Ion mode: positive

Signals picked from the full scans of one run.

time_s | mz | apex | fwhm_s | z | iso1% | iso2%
640 | 276.895 | 1.3e4 | 15 | - | - | -
640 | 118.066 | 1.2e4 | 11 | - | - | -
640 | 154.005 | 4.0e3 | 15 | - | - | -
640 | 262.919 | 4.0e3 | 2 | - | - | -
640 | 392.815 | 1.2e4 | 8 | 1 | 14 | -
641 | 272.936 | 6.8e3 | 2 | - | - | -
641 | 82.015 | 6.3e3 | 15 | - | - | -
641 | 112.957 | 2.0e4 | 14 | - | - | -
641 | 149.956 | 7.2e3 | 8 | - | - | -
641 | 156.041 | 6.3e3 | 10 | - | - | -
641 | 73.532 | 4.2e3 | 10 | - | - | -
641 | 189.961 | 4.0e3 | 7 | - | - | -
641 | 56.966 | 3.5e3 | 16 | - | - | -
642 | 260.925 | 2.2e4 | 11 | - | - | -
642 | 325.870 | 3.7e3 | 13 | - | - | -
642 | 219.899 | 2.6e4 | 10 | - | - | -
642 | 167.013 | 2.3e4 | 18 | - | - | -
642 | 123.040 | 1.5e4 | 15 | - | - | -
642 | 176.972 | 7.1e3 | 19 | - | - | -
642 | 244.946 | 4.7e3 | 12 | - | - | -
642 | 273.951 | 6.0e3 | 10 | - | - | -
642 | 231.904 | 5.2e3 | 5 | - | - | -
642 | 89.941 | 3.5e3 | 10 | - | - | -
643 | 297.875 | 7.4e3 | 11 | 1 | 28 | -
643 | 272.933 | 7.1e3 | 9 | - | - | -
643 | 237.907 | 5.7e3 | 9 | - | - | -
643 | 257.979 | 3.7e3 | 12 | - | - | -
643 | 191.941 | 5.4e3 | 53 | - | - | -
643 | 208.944 | 2.7e4 | 14 | - | - | -
643 | 236.939 | 1.0e4 | 17 | - | - | -
643 | 168.024 | 3.9e3 | 13 | - | - | -
644 | 209.943 | 3.4e3 | 15 | - | - | -
644 | 171.993 | 1.4e4 | 20 | - | - | -
644 | 131.969 | 7.6e3 | 8 | - | - | -
644 | 148.977 | 5.5e3 | 16 | - | - | -
644 | 226.952 | 3.5e3 | 3 | - | - | -
645 | 102.013 | 3.5e3 | 39 | - | - | -
645 | 199.188 | 4.1e3 | 31 | - | - | -
647 | 302.926 | 6.2e3 | 21 | - | - | -
647 | 275.892 | 6.3e3 | 4 | - | - | -
647 | 261.898 | 4.9e3 | 9 | - | - | -
649 | 298.040 | 3.4e3 | 7 | - | - | -
649 | 279.092 | 6.2e3 | 14 | - | - | -
650 | 236.942 | 8.4e3 | 5 | - | - | -
650 | 115.978 | 4.5e3 | 7 | - | - | -
651 | 218.977 | 1.0e4 | 3 | - | - | -
651 | 239.966 | 3.7e3 | 3 | - | - | -
652 | 218.974 | 1.0e4 | 3 | - | - | -
652 | 276.899 | 8.5e3 | 2 | - | - | -
653 | 318.898 | 7.4e3 | 26 | - | - | -
653 | 279.096 | 5.9e3 | 4 | - | - | -
654 | 155.991 | 4.5e3 | 9 | - | - | -
654 | 199.977 | 3.8e3 | 22 | - | - | -
655 | 276.895 | 9.0e3 | 6 | - | - | -
655 | 248.900 | 5.1e3 | 10 | - | - | -
656 | 111.970 | 1.0e4 | 26 | - | - | -
656 | 334.871 | 5.3e3 | 24 | - | - | -
656 | 145.956 | 4.5e3 | 39 | - | - | -
657 | 295.881 | 3.5e3 | 38 | - | - | -
657 | 336.909 | 3.7e3 | 38 | - | - | -
658 | 277.870 | 3.5e3 | 2 | - | - | -
658 | 115.977 | 3.4e3 | 2 | - | - | -
659 | 287.889 | 1.9e4 | 26 | - | - | -
659 | 166.470 | 4.0e3 | 27 | - | - | -
660 | 259.895 | 7.8e3 | 31 | - | - | -
660 | 316.055 | 2.7e4 | 1 | - | - | -
660 | 88.953 | 2.0e4 | 1 | - | - | -
660 | 198.941 | 1.4e4 | 2 | - | - | -
660 | 77.040 | 9.1e3 | 1 | - | - | -
660 | 88.022 | 7.4e3 | 1 | - | - | -
660 | 100.112 | 7.2e3 | 2 | - | - | -
660 | 220.872 | 4.1e3 | 1 | - | - | -
660 | 200.996 | 1.2e4 | 35 | - | - | -
660 | 276.899 | 7.9e3 | 4 | - | - | -
660 | 236.939 | 7.9e3 | 4 | - | - | -
660 | 323.878 | 5.1e3 | 36 | - | - | -
660 | 277.867 | 4.2e3 | 4 | - | - | -
662 | 236.942 | 7.2e3 | 3 | - | - | -
662 | 142.970 | 1.0e4 | 3 | - | - | -
662 | 279.092 | 5.3e3 | 11 | - | - | -
662 | 261.898 | 4.7e3 | 20 | - | - | -
663 | 218.974 | 7.2e3 | 3 | - | - | -
663 | 279.096 | 4.9e3 | 3 | - | - | -
664 | 305.900 | 4.3e3 | 30 | - | - | -
664 | 236.939 | 7.0e3 | 3 | - | - | -
664 | 142.082 | 6.0e3 | 23 | - | - | -
664 | 325.921 | 3.5e3 | 2 | - | - | -
665 | 234.946 | 5.0e3 | 5 | - | - | -
666 | 247.891 | 3.6e3 | 17 | - | - | -
668 | 115.976 | 3.6e3 | 3 | - | - | -
668 | 236.939 | 6.8e3 | 2 | - | - | -
670 | 155.977 | 4.3e3 | 8 | - | - | -
671 | 236.939 | 6.8e3 | 4 | - | - | -
671 | 276.899 | 5.3e3 | 2 | - | - | -
672 | 248.900 | 4.1e3 | 7 | - | - | -
673 | 236.942 | 6.7e3 | 6 | - | - | -
676 | 236.939 | 6.7e3 | 6 | - | - | -
676 | 276.895 | 4.5e3 | 12 | - | - | -
676 | 355.042 | 4.0e3 | 29 | - | - | -
676 | 155.977 | 3.6e3 | 3 | - | - | -
